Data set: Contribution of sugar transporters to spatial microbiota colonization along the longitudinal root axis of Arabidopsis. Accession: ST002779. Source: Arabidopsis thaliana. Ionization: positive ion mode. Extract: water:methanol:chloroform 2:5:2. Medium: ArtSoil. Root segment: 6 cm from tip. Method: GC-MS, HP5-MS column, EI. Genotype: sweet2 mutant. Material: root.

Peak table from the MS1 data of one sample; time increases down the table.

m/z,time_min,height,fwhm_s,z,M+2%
276.0,13.75,1.5e3,2,-,-
257.0,13.79,2.0e3,2,-,-
118.0,13.80,2.9e3,2,-,-
280.1,13.80,1.8e3,2,-,-
77.0,13.82,1.5e4,3,-,-
121.1,13.82,1.1e4,2,1,-
91.0,13.82,3.7e3,3,-,-
65.0,13.82,2.4e3,2,-,-
94.0,13.82,2.4e3,2,-,-
214.1,13.83,1.4e4,2,1,-
120.0,13.83,1.0e4,2,-,-
93.0,13.83,3.5e3,2,-,-
107.0,13.83,2.4e3,3,-,-
119.0,13.83,2.1e3,3,-,-
307.0,13.84,2.0e3,2,1,-
133.0,13.84,8.9e3,3,-,-
116.0,13.84,2.5e3,3,-,-
128.0,13.84,1.2e4,2,-,-
244.1,13.84,1.2e4,2,1,17
89.0,13.84,2.8e3,4,-,-
218.0,13.84,2.7e3,2,-,-
156.0,13.84,2.5e3,2,-,-
186.0,13.84,2.2e3,2,-,-
219.0,13.84,2.1e3,2,-,-
216.0,13.84,1.5e3,2,-,-
258.1,13.85,7.0e3,2,1,16
172.1,13.85,4.8e3,2,-,-
129.0,13.85,4.7e3,2,-,-
115.0,13.85,2.9e3,3,-,-
227.0,13.85,2.1e3,3,-,-
82.0,13.85,2.0e3,2,-,-
346.1,13.85,2.0e3,2,1,27
154.0,13.85,1.9e3,2,-,-
451.2,13.85,1.6e3,2,-,-
276.1,13.85,3.7e3,3,1,14
392.2,13.85,8.7e3,3,1,19
302.1,13.85,6.3e3,3,1,17
191.0,13.85,3.2e3,4,-,-
255.1,13.87,2.2e3,2,-,-
372.1,13.87,1.9e3,2,1,-
